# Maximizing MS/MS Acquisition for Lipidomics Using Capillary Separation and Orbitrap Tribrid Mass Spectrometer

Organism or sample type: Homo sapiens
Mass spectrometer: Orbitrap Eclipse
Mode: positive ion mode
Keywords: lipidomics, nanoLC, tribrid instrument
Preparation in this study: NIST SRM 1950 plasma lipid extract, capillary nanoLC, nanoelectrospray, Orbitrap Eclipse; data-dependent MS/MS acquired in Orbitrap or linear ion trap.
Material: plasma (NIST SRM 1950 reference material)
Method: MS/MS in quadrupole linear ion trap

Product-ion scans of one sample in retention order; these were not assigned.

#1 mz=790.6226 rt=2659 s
| m/z | rel. int. |
|---|---|
| 731.4300 | 45 |
| 421.9680 | 31 |
| 186.1060 | 104 |
| 185.0300 | 231 |
| 184.1270 | 999 |
| 146.8681 | 33 |
| 141.9600 | 148 |
| 133.0861 | 26 |
| 104.1190 | 28 |
| 86.0350 | 50 |
| 71.0030 | 24 |

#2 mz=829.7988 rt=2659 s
| m/z | rel. int. |
|---|---|
| 811.7300 | 34 |
| 646.5470 | 29 |
| 570.5471 | 814 |
| 563.4670 | 297 |
| 551.3930 | 27 |
| 550.4540 | 247 |
| 550.0311 | 28 |
| 523.5630 | 289 |
| 301.1660 | 29 |
| 299.1851 | 999 |
| 297.0921 | 57 |
| 285.0181 | 53 |
| 272.2930 | 30 |
| 225.2081 | 62 |
| 184.0350 | 89 |
| 151.0970 | 80 |
| 95.0650 | 47 |
| 81.1160 | 40 |

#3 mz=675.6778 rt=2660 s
| m/z | rel. int. |
|---|---|
| 585.8901 | 175 |
| 553.9990 | 999 |
| 526.8340 | 472 |
| 512.0560 | 852 |
| 511.0100 | 190 |
| 484.8140 | 289 |
| 469.9630 | 756 |
| 442.8450 | 243 |
| 427.8621 | 732 |
| 401.7981 | 162 |
| 400.7270 | 215 |
| 385.7580 | 810 |
| 384.7910 | 277 |
| 371.3660 | 453 |
| 370.2701 | 539 |
| 369.2640 | 177 |
| 357.8481 | 269 |
| 356.8060 | 206 |

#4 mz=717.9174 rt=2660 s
| m/z | rel. int. |
|---|---|
| 658.7820 | 382 |
| 581.9590 | 441 |
| 566.8441 | 470 |
| 539.9590 | 370 |
| 526.8751 | 346 |
| 513.7440 | 320 |
| 512.8660 | 490 |
| 511.9741 | 355 |
| 510.9250 | 306 |
| 471.8500 | 396 |
| 468.9371 | 338 |
| 444.0130 | 379 |
| 429.6560 | 474 |
| 426.8091 | 519 |
| 401.8280 | 565 |
| 400.8100 | 440 |
| 357.0090 | 383 |
| 184.0961 | 999 |

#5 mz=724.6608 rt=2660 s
| m/z | rel. int. |
|---|---|
| 665.3430 | 55 |
| 653.3401 | 45 |
| 618.0350 | 46 |
| 605.5181 | 111 |
| 517.4050 | 52 |
| 513.0710 | 40 |
| 485.2771 | 41 |
| 476.3870 | 134 |
| 381.2800 | 58 |
| 375.7780 | 66 |
| 364.4170 | 75 |
| 361.3500 | 100 |
| 203.1601 | 86 |
| 189.1460 | 44 |
| 117.0410 | 66 |
| 97.0091 | 50 |
| 88.0651 | 88 |
| 74.0100 | 999 |

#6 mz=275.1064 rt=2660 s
| m/z | rel. int. |
|---|---|
| 257.1710 | 279 |
| 201.1901 | 147 |
| 197.0050 | 550 |
| 177.1840 | 83 |
| 175.1470 | 107 |
| 172.9660 | 102 |
| 165.0991 | 88 |
| 149.0630 | 176 |
| 147.0510 | 96 |
| 141.1790 | 87 |
| 123.1150 | 281 |
| 121.1161 | 80 |
| 111.0791 | 119 |
| 109.0970 | 183 |
| 107.0820 | 118 |
| 104.9321 | 999 |
| 81.0880 | 184 |
| 69.0920 | 142 |

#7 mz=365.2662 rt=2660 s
| m/z | rel. int. |
|---|---|
| 348.3371 | 234 |
| 347.3871 | 308 |
| 305.7050 | 238 |
| 263.2740 | 341 |
| 251.0871 | 239 |
| 220.9581 | 212 |
| 197.0200 | 441 |
| 151.1370 | 465 |
| 142.8670 | 199 |
| 111.0020 | 499 |
| 109.0530 | 315 |
| 101.1361 | 225 |
| 95.0030 | 266 |
| 89.0530 | 432 |
| 88.0350 | 999 |
| 82.9980 | 387 |
| 81.0761 | 221 |
| 57.0080 | 742 |

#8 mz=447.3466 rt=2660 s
| m/z | rel. int. |
|---|---|
| 362.0270 | 591 |
| 361.1900 | 132 |
| 360.8140 | 105 |
| 360.0811 | 191 |
| 227.1240 | 100 |
| 210.9591 | 92 |
| 167.1261 | 131 |
| 149.9221 | 371 |
| 149.0461 | 999 |
| 142.0150 | 161 |
| 102.0740 | 142 |
| 98.9950 | 153 |
| 91.1120 | 261 |
| 85.1080 | 274 |
| 74.0100 | 132 |
| 72.9721 | 269 |
| 71.0250 | 394 |
| 56.9971 | 323 |

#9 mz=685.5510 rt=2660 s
| m/z | rel. int. |
|---|---|
| 667.7200 | 32 |
| 570.5890 | 999 |
| 469.8700 | 41 |
| 440.2630 | 29 |
| 430.0310 | 113 |
| 429.0681 | 120 |
| 412.2350 | 36 |
| 369.2830 | 32 |
| 360.0370 | 147 |
| 358.8610 | 62 |
| 356.1001 | 104 |
| 354.8320 | 50 |
| 325.2710 | 27 |
| 300.0790 | 46 |
| 264.1160 | 28 |
| 225.0481 | 37 |
| 81.0841 | 30 |
| 72.9241 | 75 |

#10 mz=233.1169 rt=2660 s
| m/z | rel. int. |
|---|---|
| 215.1940 | 260 |
| 205.0690 | 243 |
| 191.0570 | 249 |
| 187.0380 | 215 |
| 178.0081 | 254 |
| 176.9751 | 466 |
| 173.1290 | 188 |
| 159.0600 | 220 |
| 149.0291 | 180 |
| 145.1350 | 223 |
| 135.0401 | 268 |
| 119.0830 | 282 |
| 107.0700 | 468 |
| 104.9700 | 239 |
| 95.0880 | 292 |
| 80.9461 | 189 |
| 68.9870 | 216 |
| 56.9510 | 999 |

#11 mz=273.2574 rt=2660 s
| m/z | rel. int. |
|---|---|
| 255.1391 | 449 |
| 215.1141 | 389 |
| 189.1810 | 439 |
| 163.0480 | 413 |
| 161.0520 | 677 |
| 147.0620 | 975 |
| 134.9540 | 484 |
| 121.0361 | 671 |
| 111.0010 | 358 |
| 109.0601 | 716 |
| 107.0710 | 448 |
| 105.0640 | 625 |
| 95.1060 | 999 |
| 83.0161 | 470 |
| 81.0720 | 697 |
| 68.9721 | 486 |
| 56.9640 | 816 |
| 54.9120 | 340 |

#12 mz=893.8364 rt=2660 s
| m/z | rel. int. |
|---|---|
| 893.8331 | 620 |
| 846.5870 | 265 |
| 808.4821 | 584 |
| 749.5800 | 273 |
| 625.8990 | 251 |
| 625.3561 | 279 |
| 620.6430 | 831 |
| 619.4791 | 300 |
| 594.6480 | 999 |
| 593.5471 | 712 |
| 592.6671 | 270 |
| 592.2971 | 575 |
| 591.4271 | 360 |
| 578.5811 | 881 |
| 577.6080 | 730 |
| 340.0050 | 368 |
| 339.0361 | 483 |
| 265.3240 | 255 |

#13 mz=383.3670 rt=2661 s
| m/z | rel. int. |
|---|---|
| 355.9450 | 513 |
| 327.0750 | 513 |
| 243.2880 | 381 |
| 215.2240 | 319 |
| 189.1340 | 305 |
| 175.1410 | 558 |
| 163.1880 | 260 |
| 161.0750 | 695 |
| 149.0570 | 375 |
| 147.1221 | 999 |
| 135.0350 | 621 |
| 123.0751 | 302 |
| 109.0881 | 737 |
| 97.0840 | 390 |
| 95.0520 | 691 |
| 83.0730 | 341 |
| 81.0920 | 441 |
| 57.0211 | 422 |

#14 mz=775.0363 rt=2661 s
| m/z | rel. int. |
|---|---|
| 714.9141 | 179 |
| 604.9761 | 134 |
| 590.8380 | 70 |
| 577.9110 | 187 |
| 541.9750 | 217 |
| 536.9031 | 70 |
| 514.8290 | 61 |
| 513.8300 | 104 |
| 509.9700 | 239 |
| 482.9401 | 102 |
| 467.9760 | 164 |
| 466.7090 | 82 |
| 425.7500 | 223 |
| 398.7340 | 77 |
| 383.7330 | 178 |
| 355.6570 | 54 |
| 315.3061 | 999 |
| 314.2990 | 441 |

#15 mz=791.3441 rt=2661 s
| m/z | rel. int. |
|---|---|
| 775.5200 | 278 |
| 775.0790 | 61 |
| 774.4611 | 44 |
| 733.4370 | 57 |
| 651.5920 | 38 |
| 547.3391 | 40 |
| 521.3531 | 41 |
| 493.8040 | 31 |
| 384.7040 | 41 |
| 315.3260 | 521 |
| 314.2780 | 216 |
| 264.2340 | 37 |
| 227.0330 | 32 |
| 184.0531 | 999 |
| 142.0950 | 136 |
| 120.9781 | 54 |
| 87.9170 | 52 |
| 86.0440 | 35 |

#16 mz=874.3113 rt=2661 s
| m/z | rel. int. |
|---|---|
| 603.4731 | 80 |
| 601.5480 | 378 |
| 577.9790 | 87 |
| 577.5270 | 517 |
| 575.8630 | 175 |
| 575.4330 | 431 |
| 384.7500 | 42 |
| 314.3820 | 999 |
| 313.1480 | 64 |
| 265.1951 | 88 |
| 247.1171 | 57 |
| 184.1920 | 67 |
| 165.1270 | 41 |
| 124.9840 | 45 |
| 123.0760 | 79 |
| 95.1000 | 63 |
| 83.0361 | 46 |
| 81.0390 | 65 |

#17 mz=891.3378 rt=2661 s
| m/z | rel. int. |
|---|---|
| 806.6380 | 288 |
| 747.5280 | 346 |
| 725.5600 | 140 |
| 623.9150 | 285 |
| 623.4440 | 457 |
| 619.8210 | 192 |
| 604.4131 | 356 |
| 603.6060 | 162 |
| 593.5810 | 175 |
| 592.6360 | 508 |
| 591.5820 | 399 |
| 590.5690 | 159 |
| 577.7120 | 143 |
| 537.8310 | 186 |
| 528.5530 | 143 |
| 524.1240 | 138 |
| 453.8260 | 287 |
| 314.3560 | 999 |

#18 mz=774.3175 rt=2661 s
| m/z | rel. int. |
|---|---|
| 716.0310 | 393 |
| 606.0810 | 387 |
| 593.5260 | 470 |
| 591.9270 | 291 |
| 579.0560 | 326 |
| 564.8990 | 199 |
| 542.8330 | 305 |
| 515.0100 | 296 |
| 511.0200 | 999 |
| 483.8650 | 297 |
| 468.8521 | 512 |
| 441.7361 | 225 |
| 426.7361 | 492 |
| 384.7200 | 726 |
| 316.3151 | 386 |
| 315.2950 | 483 |
| 184.0780 | 212 |
| 146.9181 | 226 |

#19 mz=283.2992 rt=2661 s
| m/z | rel. int. |
|---|---|
| 142.0611 | 999 |
| 87.9881 | 359 |
| 83.0751 | 22 |
| 71.0810 | 20 |
| 56.9830 | 43 |
| 54.9901 | 103 |

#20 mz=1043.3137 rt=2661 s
| m/z | rel. int. |
|---|---|
| 624.2051 | 77 |
| 584.9270 | 165 |
| 570.7250 | 73 |
| 557.8370 | 91 |
| 552.8801 | 999 |
| 552.0570 | 73 |
| 525.8431 | 350 |
| 520.9890 | 107 |
| 510.9631 | 455 |
| 483.8430 | 79 |
| 469.2040 | 82 |
| 468.8290 | 300 |
| 467.7771 | 86 |
| 426.7910 | 362 |
| 399.7231 | 138 |
| 393.3951 | 78 |
| 384.6620 | 478 |
| 356.8840 | 291 |

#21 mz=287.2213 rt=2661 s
| m/z | rel. int. |
|---|---|
| 269.0591 | 575 |
| 174.9970 | 897 |
| 163.1120 | 368 |
| 161.1100 | 645 |
| 149.1770 | 450 |
| 147.0800 | 774 |
| 135.0990 | 655 |
| 133.1581 | 416 |
| 123.1411 | 328 |
| 121.1161 | 319 |
| 111.0110 | 848 |
| 109.0671 | 496 |
| 107.0280 | 547 |
| 98.9670 | 999 |
| 81.0270 | 570 |
| 68.9520 | 882 |
| 62.9120 | 360 |
| 56.9720 | 495 |

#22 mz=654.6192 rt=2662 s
| m/z | rel. int. |
|---|---|
| 637.2670 | 163 |
| 586.8760 | 277 |
| 581.2941 | 243 |
| 554.9780 | 999 |
| 531.0300 | 202 |
| 527.9641 | 511 |
| 513.1780 | 276 |
| 512.8000 | 492 |
| 485.8481 | 297 |
| 470.8710 | 344 |
| 443.7191 | 248 |
| 428.6890 | 428 |
| 401.7890 | 165 |
| 386.8510 | 248 |
| 369.3370 | 863 |
| 358.9000 | 160 |
| 135.0540 | 128 |
| 95.0841 | 188 |

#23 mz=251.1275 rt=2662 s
| m/z | rel. int. |
|---|---|
| 233.1690 | 113 |
| 209.0420 | 34 |
| 195.0011 | 31 |
| 177.1200 | 34 |
| 175.1560 | 27 |
| 152.9840 | 69 |
| 148.9830 | 302 |
| 135.1120 | 47 |
| 121.1120 | 30 |
| 120.0410 | 101 |
| 117.0670 | 44 |
| 111.1130 | 30 |
| 109.0130 | 32 |
| 105.0720 | 38 |
| 99.0390 | 233 |
| 95.0100 | 94 |
| 58.9330 | 999 |
| 56.9070 | 130 |

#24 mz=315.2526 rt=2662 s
| m/z | rel. int. |
|---|---|
| 227.0940 | 113 |
| 226.0750 | 201 |
| 225.0930 | 112 |
| 203.1400 | 835 |
| 185.1130 | 261 |
| 151.0551 | 173 |
| 150.0040 | 116 |
| 148.9980 | 389 |
| 139.0851 | 999 |
| 121.0900 | 482 |
| 97.0911 | 184 |
| 93.0900 | 216 |
| 92.0750 | 217 |
| 91.0861 | 438 |
| 81.0760 | 240 |
| 71.0711 | 293 |
| 57.0070 | 297 |
| 54.9640 | 178 |

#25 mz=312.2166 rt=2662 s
| m/z | rel. int. |
|---|---|
| 277.1540 | 314 |
| 267.2831 | 352 |
| 266.9570 | 192 |
| 249.1151 | 791 |
| 239.9861 | 999 |
| 239.1420 | 554 |
| 231.0550 | 207 |
| 225.9960 | 350 |
| 225.0320 | 429 |
| 222.0681 | 856 |
| 221.1500 | 504 |
| 165.0170 | 280 |
| 151.0781 | 213 |
| 149.1270 | 253 |
| 147.0891 | 275 |
| 91.1200 | 246 |
| 72.9621 | 244 |
| 56.9241 | 843 |

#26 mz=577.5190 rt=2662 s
| m/z | rel. int. |
|---|---|
| 265.2451 | 580 |
| 247.1880 | 213 |
| 239.2580 | 297 |
| 165.1030 | 147 |
| 149.1630 | 172 |
| 137.1150 | 185 |
| 135.1030 | 391 |
| 123.0760 | 311 |
| 121.0721 | 247 |
| 111.1410 | 295 |
| 109.1141 | 645 |
| 97.0141 | 490 |
| 95.1281 | 999 |
| 85.0390 | 362 |
| 82.9800 | 708 |
| 81.0341 | 753 |
| 70.9960 | 547 |
| 66.9241 | 311 |

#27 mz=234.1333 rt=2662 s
| m/z | rel. int. |
|---|---|
| 217.0641 | 999 |
| 206.0040 | 94 |
| 199.0961 | 178 |
| 173.1541 | 524 |
| 172.8181 | 448 |
| 155.0000 | 649 |
| 133.0611 | 57 |
| 128.9590 | 99 |
| 122.1290 | 53 |
| 111.0471 | 545 |
| 100.9591 | 111 |
| 93.1121 | 66 |
| 89.0070 | 111 |
| 84.9550 | 57 |
| 83.0811 | 127 |
| 70.9480 | 87 |
| 57.0340 | 86 |
| 54.9880 | 108 |

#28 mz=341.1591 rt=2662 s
| m/z | rel. int. |
|---|---|
| 325.1860 | 145 |
| 324.8140 | 203 |
| 285.2080 | 53 |
| 281.1700 | 47 |
| 109.0671 | 61 |
| 99.0480 | 443 |
| 97.0810 | 56 |
| 95.0710 | 98 |
| 92.9741 | 37 |
| 90.9901 | 999 |
| 85.0410 | 54 |
| 83.0270 | 42 |
| 81.0500 | 89 |
| 73.0381 | 982 |
| 71.0290 | 123 |
| 68.9930 | 37 |
| 56.9380 | 172 |
| 54.9440 | 98 |

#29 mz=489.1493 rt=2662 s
| m/z | rel. int. |
|---|---|
| 447.2061 | 170 |
| 429.0930 | 128 |
| 418.8380 | 532 |
| 411.0740 | 857 |
| 404.3600 | 110 |
| 400.8530 | 539 |
| 393.0420 | 166 |
| 387.4720 | 115 |
| 377.3740 | 149 |
| 328.1400 | 241 |
| 225.1780 | 134 |
| 197.0441 | 121 |
| 135.1331 | 119 |
| 123.0301 | 551 |
| 118.9580 | 275 |
| 104.9901 | 999 |
| 74.0540 | 249 |
| 73.0201 | 100 |

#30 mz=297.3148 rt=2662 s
| m/z | rel. int. |
|---|---|
| 283.0880 | 171 |
| 281.0790 | 148 |
| 228.9431 | 207 |
| 227.0560 | 999 |
| 225.1021 | 363 |
| 121.0820 | 130 |
| 111.0780 | 165 |
| 97.0880 | 274 |
| 95.0540 | 117 |
| 93.0051 | 203 |
| 91.0741 | 356 |
| 83.1100 | 171 |
| 80.9840 | 160 |
| 73.0571 | 120 |
| 71.0211 | 156 |
| 69.0260 | 271 |
| 57.0150 | 256 |
| 54.9450 | 117 |

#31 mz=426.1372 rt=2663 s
| m/z | rel. int. |
|---|---|
| 409.2580 | 63 |
| 384.9741 | 25 |
| 383.9380 | 306 |
| 369.6970 | 57 |
| 356.7760 | 68 |
| 355.7910 | 999 |
| 354.6820 | 64 |
| 349.3000 | 38 |
| 271.0580 | 83 |
| 229.1900 | 85 |
| 228.8561 | 80 |
| 210.0611 | 32 |
| 130.9861 | 27 |
| 101.0270 | 163 |
| 89.0770 | 24 |
| 87.9551 | 61 |
| 83.0780 | 39 |
| 70.9821 | 24 |

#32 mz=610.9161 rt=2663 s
| m/z | rel. int. |
|---|---|
| 542.9100 | 243 |
| 514.8140 | 129 |
| 510.9641 | 342 |
| 468.9840 | 196 |
| 426.8980 | 322 |
| 420.8040 | 142 |
| 384.6930 | 404 |
| 356.6560 | 117 |
| 356.0300 | 999 |
| 355.2971 | 243 |
| 354.9750 | 364 |
| 299.0070 | 264 |
| 285.8500 | 208 |
| 285.0500 | 164 |
| 238.9760 | 399 |
| 221.1371 | 176 |
| 149.0530 | 181 |
| 73.0470 | 217 |

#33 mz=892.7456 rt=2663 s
| m/z | rel. int. |
|---|---|
| 845.7141 | 148 |
| 748.5470 | 72 |
| 624.4990 | 88 |
| 619.6071 | 251 |
| 618.6591 | 69 |
| 605.6170 | 199 |
| 604.5370 | 97 |
| 594.5730 | 121 |
| 593.6121 | 999 |
| 592.9780 | 82 |
| 592.5120 | 242 |
| 591.4140 | 284 |
| 590.7490 | 60 |
| 577.5350 | 96 |
| 355.0820 | 120 |
| 340.8971 | 86 |
| 339.1700 | 525 |
| 95.0660 | 64 |

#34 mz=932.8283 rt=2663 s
| m/z | rel. int. |
|---|---|
| 837.9750 | 130 |
| 776.4100 | 147 |
| 726.4850 | 120 |
| 661.5620 | 133 |
| 633.4010 | 126 |
| 628.4110 | 123 |
| 615.8150 | 114 |
| 601.6560 | 198 |
| 577.5171 | 326 |
| 471.0720 | 115 |
| 454.4171 | 150 |
| 426.8831 | 189 |
| 415.3481 | 212 |
| 308.8560 | 203 |
| 148.9681 | 189 |
| 102.0670 | 999 |
| 100.0821 | 256 |
| 85.0340 | 252 |

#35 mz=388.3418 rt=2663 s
| m/z | rel. int. |
|---|---|
| 354.9360 | 156 |
| 299.1331 | 58 |
| 285.0570 | 70 |
| 242.1631 | 54 |
| 240.9150 | 54 |
| 240.1570 | 58 |
| 227.9720 | 54 |
| 227.0580 | 80 |
| 225.9680 | 94 |
| 147.1030 | 494 |
| 129.0341 | 999 |
| 111.0690 | 712 |
| 101.0540 | 272 |
| 91.0141 | 87 |
| 82.9451 | 54 |
| 72.9700 | 80 |
| 71.0450 | 296 |
| 56.9680 | 201 |

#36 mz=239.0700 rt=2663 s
| m/z | rel. int. |
|---|---|
| 221.1010 | 999 |
| 197.0921 | 161 |
| 175.1680 | 117 |
| 163.0540 | 194 |
| 137.0361 | 118 |
| 123.0540 | 220 |
| 119.0910 | 137 |
| 109.1000 | 199 |
| 105.0380 | 442 |
| 97.0970 | 165 |
| 90.9921 | 621 |
| 88.9950 | 408 |
| 83.0990 | 176 |
| 80.9850 | 216 |
| 73.0000 | 464 |
| 67.0321 | 126 |
| 58.9890 | 173 |
| 57.0451 | 402 |

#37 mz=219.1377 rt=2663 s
| m/z | rel. int. |
|---|---|
| 202.9971 | 53 |
| 183.1340 | 49 |
| 174.0051 | 201 |
| 173.1351 | 66 |
| 156.0350 | 450 |
| 155.0350 | 125 |
| 129.1051 | 66 |
| 112.0701 | 300 |
| 110.9781 | 163 |
| 102.0140 | 53 |
| 101.1210 | 148 |
| 100.1141 | 999 |
| 84.0360 | 97 |
| 82.8711 | 84 |
| 58.9740 | 43 |
| 55.8980 | 80 |
| 54.9821 | 148 |
| 44.9240 | 162 |

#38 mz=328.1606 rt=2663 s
| m/z | rel. int. |
|---|---|
| 251.9100 | 36 |
| 243.9750 | 31 |
| 240.1520 | 45 |
| 239.7270 | 35 |
| 239.1030 | 999 |
| 238.2671 | 32 |
| 234.1230 | 55 |
| 225.0210 | 329 |
| 221.0540 | 749 |
| 153.9160 | 68 |
| 152.9991 | 42 |
| 111.0440 | 41 |
| 98.9540 | 156 |
| 91.0370 | 66 |
| 83.1110 | 27 |
| 72.9390 | 56 |
| 71.0191 | 36 |
| 56.9420 | 130 |

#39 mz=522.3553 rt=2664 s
| m/z | rel. int. |
|---|---|
| 505.1311 | 40 |
| 504.2921 | 104 |
| 418.3950 | 24 |
| 383.1860 | 26 |
| 298.8100 | 28 |
| 185.0120 | 35 |
| 184.0201 | 999 |
| 168.8191 | 25 |
| 165.1670 | 29 |
| 157.1090 | 26 |
| 123.0810 | 64 |
| 114.0991 | 34 |
| 109.0701 | 51 |
| 105.1270 | 25 |
| 104.0411 | 475 |
| 102.0520 | 63 |
| 88.0081 | 32 |
| 72.9330 | 27 |

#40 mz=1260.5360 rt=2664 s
| m/z | rel. int. |
|---|---|
| 1108.7360 | 341 |
| 750.2430 | 268 |
| 634.0170 | 283 |
| 621.2900 | 312 |
| 620.8930 | 999 |
| 619.9681 | 188 |
| 608.1240 | 221 |
| 539.2191 | 227 |
| 538.8281 | 539 |
| 537.9550 | 216 |
| 511.8820 | 723 |
| 498.7731 | 198 |
| 496.9080 | 465 |
| 469.8720 | 214 |
| 454.7600 | 271 |
| 424.7561 | 400 |
| 413.2980 | 184 |
| 399.7040 | 185 |

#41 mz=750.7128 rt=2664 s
| m/z | rel. int. |
|---|---|
| 663.5200 | 247 |
| 626.5440 | 999 |
| 621.8590 | 239 |
| 609.6490 | 308 |
| 607.3220 | 304 |
| 604.6090 | 225 |
| 551.3640 | 274 |
| 511.6820 | 226 |
| 413.2440 | 335 |
| 390.1590 | 657 |
| 387.4111 | 826 |
| 361.3230 | 400 |
| 246.1930 | 275 |
| 201.1370 | 291 |
| 183.9720 | 409 |
| 147.0191 | 413 |
| 119.1240 | 532 |
| 84.9991 | 653 |

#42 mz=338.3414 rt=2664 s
| m/z | rel. int. |
|---|---|
| 284.2030 | 180 |
| 267.1570 | 218 |
| 249.2130 | 324 |
| 221.1441 | 240 |
| 210.1530 | 362 |
| 193.0760 | 294 |
| 182.1010 | 371 |
| 165.1260 | 258 |
| 151.0400 | 182 |
| 148.9941 | 197 |
| 109.0750 | 179 |
| 100.0711 | 415 |
| 95.0881 | 229 |
| 88.0041 | 264 |
| 70.9211 | 174 |
| 69.0110 | 309 |
| 58.9770 | 201 |
| 56.9291 | 999 |

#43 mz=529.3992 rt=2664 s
| m/z | rel. int. |
|---|---|
| 511.4471 | 119 |
| 385.1580 | 20 |
| 346.3940 | 41 |
| 184.0831 | 999 |
| 104.0611 | 636 |
| 86.0720 | 26 |
| 85.0150 | 30 |

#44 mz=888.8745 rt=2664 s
| m/z | rel. int. |
|---|---|
| 870.7960 | 33 |
| 628.6801 | 32 |
| 615.5590 | 53 |
| 614.6940 | 286 |
| 603.7850 | 38 |
| 603.4741 | 39 |
| 601.9090 | 46 |
| 601.5970 | 47 |
| 601.2870 | 31 |
| 590.0710 | 37 |
| 589.5740 | 250 |
| 577.9430 | 45 |
| 575.4611 | 40 |
| 392.4341 | 33 |
| 282.0370 | 34 |
| 264.2231 | 999 |
| 97.0820 | 32 |
| 95.1101 | 58 |

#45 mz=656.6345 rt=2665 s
| m/z | rel. int. |
|---|---|
| 656.6340 | 646 |
| 640.7551 | 186 |
| 638.4960 | 163 |
| 615.2220 | 195 |
| 597.0650 | 185 |
| 588.0101 | 167 |
| 556.9220 | 173 |
| 533.1090 | 345 |
| 532.7440 | 232 |
| 515.0340 | 395 |
| 505.5881 | 266 |
| 482.0370 | 184 |
| 439.3040 | 232 |
| 431.0490 | 271 |
| 411.3140 | 289 |
| 383.1920 | 999 |
| 369.2480 | 369 |
| 229.0031 | 195 |

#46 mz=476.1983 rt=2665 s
| m/z | rel. int. |
|---|---|
| 385.0440 | 245 |
| 371.9701 | 699 |
| 371.1341 | 215 |
| 302.0960 | 328 |
| 301.1860 | 203 |
| 300.0741 | 264 |
| 298.1481 | 203 |
| 284.3141 | 415 |
| 242.0360 | 205 |
| 241.0871 | 264 |
| 240.1340 | 395 |
| 227.0770 | 385 |
| 224.8800 | 272 |
| 222.1870 | 232 |
| 202.1340 | 406 |
| 167.0481 | 262 |
| 149.0380 | 283 |
| 142.1670 | 999 |

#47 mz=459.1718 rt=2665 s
| m/z | rel. int. |
|---|---|
| 383.4340 | 456 |
| 383.1290 | 454 |
| 300.0720 | 999 |
| 299.1761 | 274 |
| 298.8540 | 370 |
| 296.0790 | 247 |
| 239.9401 | 444 |
| 239.0011 | 505 |
| 226.0130 | 657 |
| 225.0280 | 824 |
| 222.1171 | 640 |
| 221.1350 | 500 |
| 168.0090 | 372 |
| 166.9500 | 548 |
| 159.0011 | 787 |
| 150.0320 | 293 |
| 149.0361 | 700 |
| 73.0161 | 273 |

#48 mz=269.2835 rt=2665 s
| m/z | rel. int. |
|---|---|
| 125.0861 | 20 |
| 123.0181 | 21 |
| 121.0421 | 22 |
| 111.0430 | 53 |
| 109.0760 | 34 |
| 99.0021 | 999 |
| 96.9950 | 40 |
| 95.0421 | 28 |
| 82.9780 | 58 |
| 81.0100 | 67 |
| 71.0190 | 23 |
| 69.0090 | 52 |
| 56.9841 | 66 |
| 54.9191 | 229 |

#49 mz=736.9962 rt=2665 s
| m/z | rel. int. |
|---|---|
| 718.7631 | 280 |
| 659.0100 | 791 |
| 658.6470 | 598 |
| 619.8450 | 845 |
| 617.1390 | 302 |
| 552.8381 | 999 |
| 537.8650 | 590 |
| 525.8510 | 333 |
| 510.9870 | 492 |
| 495.8130 | 311 |
| 474.8501 | 392 |
| 468.8210 | 464 |
| 442.0300 | 302 |
| 426.8430 | 533 |
| 400.7490 | 333 |
| 384.7910 | 571 |
| 384.3760 | 345 |
| 88.0570 | 460 |

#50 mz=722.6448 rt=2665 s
| m/z | rel. int. |
|---|---|
| 687.6221 | 58 |
| 686.6400 | 68 |
| 662.6080 | 105 |
| 607.1851 | 69 |
| 598.5280 | 246 |
| 576.4990 | 131 |
| 568.3300 | 63 |
| 524.0440 | 74 |
| 495.3451 | 153 |
| 420.3591 | 69 |
| 380.0550 | 70 |
| 291.3350 | 53 |
| 261.1490 | 77 |
| 203.8040 | 60 |
| 184.0170 | 107 |
| 177.0690 | 72 |
| 133.0691 | 64 |
| 74.1020 | 999 |

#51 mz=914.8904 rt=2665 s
| m/z | rel. int. |
|---|---|
| 896.9641 | 192 |
| 771.1380 | 57 |
| 633.1420 | 52 |
| 632.6820 | 108 |
| 614.6260 | 310 |
| 612.6740 | 121 |
| 575.4761 | 78 |
| 546.5891 | 75 |
| 427.9041 | 45 |
| 392.3320 | 213 |
| 368.2841 | 49 |
| 264.2831 | 999 |
| 263.9810 | 55 |
| 261.8610 | 49 |
| 149.0550 | 55 |
| 109.0870 | 51 |
| 102.0800 | 82 |
| 96.9940 | 46 |

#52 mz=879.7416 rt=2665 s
| m/z | rel. int. |
|---|---|
| 623.4901 | 157 |
| 607.0781 | 91 |
| 606.5811 | 999 |
| 605.5720 | 455 |
| 601.5911 | 105 |
| 599.4791 | 121 |
| 597.5820 | 88 |
| 592.4230 | 77 |
| 581.2690 | 83 |
| 580.5920 | 936 |
| 579.5100 | 966 |
| 578.6121 | 737 |
| 577.5400 | 588 |
| 184.0370 | 493 |
| 123.1420 | 106 |
| 111.1310 | 107 |
| 109.0260 | 125 |
| 95.0360 | 155 |

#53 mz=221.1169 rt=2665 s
| m/z | rel. int. |
|---|---|
| 208.0531 | 78 |
| 207.0571 | 55 |
| 204.0700 | 72 |
| 194.0270 | 51 |
| 180.1750 | 112 |
| 166.1470 | 105 |
| 165.1760 | 52 |
| 138.0050 | 93 |
| 96.0221 | 54 |
| 95.0810 | 82 |
| 91.9881 | 486 |
| 91.0770 | 972 |
| 88.0790 | 55 |
| 87.0010 | 109 |
| 75.0990 | 61 |
| 74.0090 | 472 |
| 72.9361 | 999 |
| 57.0451 | 106 |

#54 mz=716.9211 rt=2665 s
| m/z | rel. int. |
|---|---|
| 606.9520 | 661 |
| 592.8851 | 317 |
| 580.0140 | 698 |
| 578.9641 | 232 |
| 564.9810 | 339 |
| 522.8730 | 291 |
| 515.8030 | 310 |
| 511.8730 | 999 |
| 484.6930 | 266 |
| 469.8651 | 646 |
| 468.8571 | 302 |
| 442.6960 | 238 |
| 427.7640 | 545 |
| 426.8640 | 512 |
| 400.7990 | 365 |
| 399.7390 | 425 |
| 385.7350 | 821 |
| 384.7200 | 376 |

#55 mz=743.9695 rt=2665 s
| m/z | rel. int. |
|---|---|
| 620.9501 | 999 |
| 578.8441 | 126 |
| 538.9600 | 930 |
| 525.9070 | 203 |
| 511.7780 | 778 |
| 496.8570 | 547 |
| 483.8310 | 71 |
| 469.8160 | 247 |
| 454.8770 | 417 |
| 428.8680 | 70 |
| 427.7900 | 269 |
| 427.0310 | 77 |
| 412.8961 | 163 |
| 400.6910 | 145 |
| 399.9310 | 161 |
| 384.7281 | 193 |
| 356.8320 | 103 |
| 184.0730 | 87 |

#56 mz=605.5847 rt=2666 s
| m/z | rel. int. |
|---|---|
| 605.5801 | 999 |
| 570.5700 | 190 |
| 346.3781 | 294 |
| 299.1971 | 210 |
| 265.2300 | 111 |
| 149.0800 | 62 |
| 134.9560 | 59 |
| 123.1000 | 41 |
| 121.0870 | 36 |
| 111.0540 | 48 |
| 109.1271 | 157 |
| 97.0791 | 87 |
| 95.0000 | 191 |
| 83.1070 | 104 |
| 81.0680 | 161 |
| 71.0611 | 52 |
| 69.0070 | 105 |
| 67.0291 | 83 |

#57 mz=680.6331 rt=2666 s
| m/z | rel. int. |
|---|---|
| 665.5070 | 525 |
| 664.8151 | 794 |
| 611.6890 | 364 |
| 609.4800 | 346 |
| 551.0330 | 540 |
| 521.3720 | 465 |
| 496.1691 | 370 |
| 384.3220 | 408 |
| 383.1500 | 999 |
| 376.1311 | 429 |
| 369.1650 | 861 |
| 314.2401 | 570 |
| 313.3761 | 777 |
| 283.2080 | 341 |
| 136.0010 | 365 |
| 135.0350 | 463 |
| 121.0850 | 420 |
| 82.9670 | 333 |

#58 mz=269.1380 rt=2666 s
| m/z | rel. int. |
|---|---|
| 228.0491 | 89 |
| 196.1850 | 48 |
| 178.0350 | 41 |
| 172.9811 | 42 |
| 158.1160 | 94 |
| 153.9300 | 50 |
| 142.0931 | 42 |
| 109.1010 | 74 |
| 99.9930 | 335 |
| 99.0400 | 999 |
| 97.1240 | 58 |
| 95.0570 | 56 |
| 84.1110 | 51 |
| 81.1060 | 64 |
| 70.9420 | 155 |
| 57.0161 | 243 |
| 55.9191 | 101 |
| 45.9650 | 47 |

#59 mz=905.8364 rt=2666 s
| m/z | rel. int. |
|---|---|
| 721.0060 | 49 |
| 632.3090 | 91 |
| 623.5130 | 83 |
| 618.4041 | 61 |
| 607.6480 | 107 |
| 606.5421 | 999 |
| 605.6230 | 557 |
| 604.8151 | 312 |
| 604.5000 | 202 |
| 603.5450 | 285 |
| 578.4861 | 72 |
| 377.9260 | 63 |
| 265.1070 | 71 |
| 135.0270 | 93 |
| 109.0791 | 50 |
| 97.0660 | 70 |
| 95.0890 | 131 |
| 81.0300 | 70 |

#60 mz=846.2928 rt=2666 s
| m/z | rel. int. |
|---|---|
| 607.9950 | 163 |
| 575.4670 | 178 |
| 549.6130 | 327 |
| 384.8110 | 172 |
| 369.0430 | 157 |
| 355.3520 | 210 |
| 313.2290 | 163 |
| 299.0960 | 999 |
| 294.9840 | 437 |
| 286.3330 | 176 |
| 238.9260 | 615 |
| 225.2310 | 367 |
| 224.9090 | 710 |
| 221.1091 | 534 |
| 184.1081 | 186 |
| 167.0361 | 610 |
| 148.9690 | 541 |
| 72.9410 | 197 |

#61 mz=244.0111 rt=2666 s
| m/z | rel. int. |
|---|---|
| 226.2710 | 22 |
| 216.0920 | 58 |
| 214.0190 | 21 |
| 188.1570 | 33 |
| 161.9881 | 28 |
| 159.9440 | 150 |
| 154.9970 | 32 |
| 140.9551 | 35 |
| 132.1180 | 23 |
| 129.8681 | 23 |
| 111.9001 | 26 |
| 83.1100 | 999 |
| 72.9311 | 215 |
| 68.9560 | 25 |
| 54.9590 | 465 |

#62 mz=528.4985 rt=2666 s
| m/z | rel. int. |
|---|---|
| 511.4611 | 148 |
| 511.0430 | 23 |
| 403.7740 | 37 |
| 375.0180 | 25 |
| 374.2111 | 21 |
| 373.3540 | 32 |
| 346.2600 | 39 |
| 184.0620 | 999 |
| 123.0970 | 29 |
| 104.0990 | 679 |
| 103.0741 | 134 |
| 102.0820 | 649 |
| 85.9860 | 36 |
| 85.0731 | 29 |

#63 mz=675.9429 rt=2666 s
| m/z | rel. int. |
|---|---|
| 551.9960 | 359 |
| 524.9980 | 188 |
| 509.9350 | 272 |
| 482.8120 | 104 |
| 467.8391 | 271 |
| 440.7260 | 62 |
| 425.8420 | 233 |
| 399.7981 | 70 |
| 398.8230 | 119 |
| 383.7880 | 225 |
| 369.3810 | 999 |
| 355.7680 | 119 |
| 243.1760 | 65 |
| 175.1221 | 64 |
| 161.0960 | 117 |
| 147.0430 | 103 |
| 135.0311 | 76 |
| 109.0760 | 49 |

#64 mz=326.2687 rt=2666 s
| m/z | rel. int. |
|---|---|
| 284.1271 | 113 |
| 268.0881 | 55 |
| 241.9460 | 999 |
| 207.0160 | 75 |
| 202.1091 | 54 |
| 183.0910 | 307 |
| 174.8460 | 57 |
| 146.9810 | 98 |
| 121.1430 | 265 |
| 100.0091 | 54 |
| 94.9931 | 155 |
| 88.9910 | 219 |
| 88.0200 | 194 |
| 85.0100 | 91 |
| 71.0531 | 199 |
| 61.9190 | 59 |
| 58.9711 | 831 |
| 57.0730 | 459 |

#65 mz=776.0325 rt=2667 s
| m/z | rel. int. |
|---|---|
| 715.9960 | 657 |
| 606.0101 | 400 |
| 591.9210 | 328 |
| 578.9410 | 495 |
| 564.8441 | 238 |
| 552.9870 | 236 |
| 542.9431 | 624 |
| 526.9590 | 247 |
| 514.8730 | 594 |
| 510.9320 | 999 |
| 483.8240 | 343 |
| 468.8810 | 712 |
| 441.8480 | 296 |
| 426.8030 | 673 |
| 400.6930 | 168 |
| 399.8730 | 177 |
| 384.7780 | 573 |
| 356.7961 | 210 |

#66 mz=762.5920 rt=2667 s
| m/z | rel. int. |
|---|---|
| 762.6000 | 122 |
| 185.9850 | 72 |
| 185.0370 | 221 |
| 184.0800 | 999 |
| 86.0340 | 34 |

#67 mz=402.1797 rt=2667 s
| m/z | rel. int. |
|---|---|
| 314.1890 | 268 |
| 300.0431 | 417 |
| 296.1251 | 999 |
| 295.1111 | 310 |
| 240.0340 | 552 |
| 238.9420 | 487 |
| 228.0161 | 156 |
| 225.9951 | 825 |
| 224.9771 | 992 |
| 222.1430 | 567 |
| 221.0051 | 311 |
| 185.0450 | 187 |
| 171.1040 | 357 |
| 167.0250 | 170 |
| 149.0580 | 238 |
| 100.0161 | 363 |
| 99.0051 | 919 |
| 72.9630 | 158 |

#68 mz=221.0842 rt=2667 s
| m/z | rel. int. |
|---|---|
| 208.9900 | 68 |
| 180.9930 | 32 |
| 177.1190 | 84 |
| 149.0051 | 999 |
| 145.1150 | 29 |
| 135.0670 | 50 |
| 121.0540 | 50 |
| 111.0800 | 30 |
| 109.0770 | 41 |
| 107.0640 | 30 |
| 97.0600 | 28 |
| 95.0471 | 38 |
| 93.0230 | 85 |
| 91.1060 | 162 |
| 75.0190 | 63 |
| 72.9790 | 175 |
| 56.9891 | 66 |
| 44.9660 | 35 |

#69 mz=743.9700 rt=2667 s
| m/z | rel. int. |
|---|---|
| 622.7891 | 540 |
| 540.9480 | 831 |
| 527.9291 | 154 |
| 514.2270 | 123 |
| 513.8980 | 197 |
| 498.7450 | 335 |
| 486.7870 | 148 |
| 471.8660 | 269 |
| 470.9450 | 140 |
| 456.6740 | 195 |
| 442.9220 | 126 |
| 429.7621 | 183 |
| 414.6971 | 413 |
| 386.8331 | 170 |
| 286.3030 | 999 |
| 183.9821 | 657 |
| 88.1000 | 255 |
| 71.0211 | 146 |

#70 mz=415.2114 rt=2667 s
| m/z | rel. int. |
|---|---|
| 400.0570 | 23 |
| 363.0860 | 40 |
| 345.9970 | 200 |
| 344.9550 | 41 |
| 202.0421 | 48 |
| 191.0991 | 28 |
| 151.1201 | 44 |
| 134.9010 | 22 |
| 129.0251 | 73 |
| 120.0991 | 481 |
| 119.0640 | 999 |
| 111.0520 | 28 |
| 102.0730 | 54 |
| 91.0370 | 67 |
| 85.0460 | 66 |
| 73.0350 | 73 |
| 71.0040 | 57 |
| 56.9780 | 49 |

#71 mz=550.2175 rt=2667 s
| m/z | rel. int. |
|---|---|
| 510.9190 | 154 |
| 497.2671 | 27 |
| 468.8921 | 378 |
| 426.8010 | 654 |
| 425.7580 | 29 |
| 384.7100 | 999 |
| 372.0160 | 34 |
| 356.7581 | 374 |
| 355.9060 | 25 |
| 242.0760 | 55 |
| 240.9080 | 49 |
| 240.0030 | 87 |
| 239.0490 | 91 |
| 227.0430 | 33 |
| 226.0590 | 27 |
| 222.0350 | 47 |
| 220.9730 | 37 |
| 149.0721 | 26 |

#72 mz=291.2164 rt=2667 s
| m/z | rel. int. |
|---|---|
| 273.0970 | 290 |
| 212.9540 | 97 |
| 197.0011 | 396 |
| 161.1650 | 107 |
| 150.9270 | 93 |
| 146.9810 | 134 |
| 137.1010 | 142 |
| 133.0951 | 109 |
| 123.0591 | 182 |
| 120.9841 | 999 |
| 107.0990 | 150 |
| 105.0701 | 272 |
| 99.1000 | 93 |
| 95.0421 | 246 |
| 85.0180 | 134 |
| 83.0831 | 100 |
| 69.0060 | 118 |
| 56.9490 | 377 |

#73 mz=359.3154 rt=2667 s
| m/z | rel. int. |
|---|---|
| 341.3190 | 136 |
| 325.0721 | 60 |
| 285.1600 | 46 |
| 270.0311 | 128 |
| 269.1360 | 54 |
| 226.1491 | 58 |
| 177.1121 | 49 |
| 109.1200 | 87 |
| 100.0490 | 375 |
| 99.0790 | 999 |
| 97.0290 | 71 |
| 95.0870 | 120 |
| 85.0360 | 72 |
| 83.0241 | 56 |
| 81.0791 | 102 |
| 70.9761 | 154 |
| 68.9390 | 74 |
| 57.0100 | 41 |

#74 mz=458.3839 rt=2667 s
| m/z | rel. int. |
|---|---|
| 412.3170 | 90 |
| 398.0231 | 103 |
| 358.7570 | 90 |
| 356.8690 | 89 |
| 308.2890 | 999 |
| 300.1541 | 141 |
| 211.1111 | 83 |
| 203.1521 | 778 |
| 199.0011 | 107 |
| 181.0581 | 340 |
| 152.9580 | 178 |
| 139.0991 | 90 |
| 127.0120 | 867 |
| 121.1040 | 119 |
| 111.0670 | 89 |
| 109.0350 | 291 |
| 88.0891 | 496 |
| 73.9830 | 247 |
